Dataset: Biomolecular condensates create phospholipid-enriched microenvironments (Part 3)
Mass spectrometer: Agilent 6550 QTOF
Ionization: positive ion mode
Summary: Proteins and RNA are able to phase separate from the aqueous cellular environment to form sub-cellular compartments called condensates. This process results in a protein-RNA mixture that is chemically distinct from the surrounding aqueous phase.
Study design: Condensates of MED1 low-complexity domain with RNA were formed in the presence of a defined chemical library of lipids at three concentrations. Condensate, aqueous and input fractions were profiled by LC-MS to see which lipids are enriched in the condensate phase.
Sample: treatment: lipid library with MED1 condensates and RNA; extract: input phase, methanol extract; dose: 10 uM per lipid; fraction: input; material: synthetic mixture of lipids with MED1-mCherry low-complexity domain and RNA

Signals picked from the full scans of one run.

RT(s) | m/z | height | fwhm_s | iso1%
1040 | 181.087 | 2.7e3 | 17 | -
1040 | 712.993 | 2.6e3 | 19 | -
1040 | 141.114 | 1.7e3 | 5 | -
1040 | 111.045 | 1.5e3 | 10 | -
1041 | 343.258 | 4.9e3 | 108 | -
1041 | 195.105 | 3.1e3 | 7 | -
1041 | 705.049 | 3.1e3 | 47 | -
1041 | 369.341 | 2.6e3 | 20 | -
1041 | 349.017 | 2.4e3 | 43 | -
1041 | 273.210 | 2.3e3 | 6 | -
1041 | 338.342 | 1.8e3 | 18 | -
1041 | 358.296 | 1.8e3 | 6 | -
1042 | 343.289 | 3.4e3 | 26 | -
1042 | 345.275 | 1.8e3 | 6 | -
1043 | 682.064 | 8.5e3 | 37 | -
1043 | 339.326 | 2.4e3 | 9 | -
1043 | 224.209 | 2.3e3 | 21 | -
1043 | 314.245 | 2.3e3 | 11 | -
1043 | 246.173 | 2.0e3 | 9 | -
1043 | 239.089 | 1.6e3 | 16 | -
1044 | 261.144 | 2.2e3 | 10 | -
1044 | 363.322 | 2.1e3 | 11 | -
1044 | 323.257 | 1.8e3 | 6 | -
1044 | 411.387 | 1.8e3 | 7 | -
1045 | 333.179 | 6.5e3 | 51 | -
1045 | 1040.100 | 2.9e3 | 36 | -
1045 | 326.229 | 2.3e3 | 16 | -
1045 | 259.162 | 2.1e3 | 16 | -
1045 | 716.493 | 2.1e3 | 17 | -
1045 | 400.255 | 1.8e3 | 7 | -
1046 | 344.014 | 1.1e4 | 39 | -
1046 | 727.031 | 3.1e3 | 44 | -
1046 | 349.234 | 2.4e3 | 20 | -
1046 | 267.121 | 2.2e3 | 21 | -
1046 | 347.293 | 1.6e3 | 8 | -
1047 | 357.310 | 3.2e3 | 53 | -
1047 | 749.013 | 2.7e3 | 38 | -
1047 | 257.181 | 2.7e3 | 14 | -
1047 | 249.221 | 2.4e3 | 35 | -
1047 | 102.091 | 2.0e3 | 7 | -
1047 | 317.196 | 1.9e3 | 8 | -
1048 | 704.046 | 1.0e4 | 39 | -
1048 | 302.020 | 7.1e3 | 36 | -
1048 | 273.179 | 3.1e3 | 53 | -
1048 | 1062.081 | 2.8e3 | 35 | -
1048 | 336.928 | 2.4e3 | 28 | -
1048 | 683.067 | 2.3e3 | 34 | -
1048 | 300.250 | 2.3e3 | 8 | -
1048 | 397.304 | 1.8e3 | 9 | -
1049 | 327.293 | 3.8e3 | 24 | -
1049 | 343.293 | 3.1e3 | 28 | -
1049 | 314.270 | 2.9e3 | 8 | -
1049 | 281.210 | 2.2e3 | 41 | -
1049 | 756.955 | 2.2e3 | 17 | -
1050 | 394.300 | 3.0e3 | 92 | -
1050 | 369.996 | 2.5e3 | 37 | -
1050 | 286.234 | 2.3e3 | 7 | -
1050 | 183.970 | 2.1e3 | 8 | -
1051 | 769.992 | 6.0e3 | 41 | -
1051 | 373.308 | 2.7e3 | 37 | -
1052 | 748.010 | 8.2e3 | 46 | -
1052 | 211.171 | 2.0e3 | 29 | -
1052 | 419.241 | 1.8e3 | 4 | -
1053 | 507.944 | 1.3e4 | 44 | -
1053 | 726.028 | 1.1e4 | 43 | -
1053 | 365.996 | 6.3e3 | 44 | -
1053 | 299.241 | 4.7e3 | 23 | -
1053 | 387.978 | 4.3e3 | 42 | -
1053 | 342.302 | 2.6e3 | 29 | -
1053 | 401.211 | 2.2e3 | 18 | -
1053 | 427.293 | 2.2e3 | 8 | -
1053 | 224.210 | 1.8e3 | 8 | -
1054 | 324.002 | 5.0e3 | 42 | -
1054 | 471.977 | 4.3e3 | 48 | -
1054 | 273.208 | 2.2e3 | 8 | -
1054 | 521.960 | 2.0e3 | 32 | -
1054 | 244.194 | 2.0e3 | 6 | -
1054 | 833.656 | 1.6e3 | 7 | -
1054 | 236.132 | 1.6e3 | 8 | -
1055 | 195.105 | 3.0e3 | 16 | -
1055 | 355.328 | 2.6e3 | 22 | -
1055 | 391.977 | 2.5e3 | 32 | -
1056 | 286.240 | 2.4e3 | 13 | -
1056 | 371.195 | 2.0e3 | 37 | -
1057 | 339.067 | 7.2e3 | 127 | -
1057 | 508.946 | 3.2e3 | 48 | -
1057 | 383.358 | 2.5e3 | 34 | -
1057 | 253.216 | 2.2e3 | 10 | -
1057 | 355.255 | 2.1e3 | 11 | -
1058 | 281.173 | 5.9e3 | 126 | -
1058 | 280.197 | 2.5e3 | 20 | -
1058 | 415.317 | 2.1e3 | 41 | -
1058 | 770.995 | 2.1e3 | 17 | -
1058 | 201.112 | 1.9e3 | 11 | -
1058 | 460.866 | 1.7e3 | 9 | -
1058 | 258.208 | 1.7e3 | 11 | -
1059 | 529.925 | 4.0e3 | 42 | -
1059 | 311.200 | 3.9e3 | 6 | -
1059 | 383.031 | 2.6e3 | 54 | -
1059 | 611.926 | 2.1e3 | 18 | -
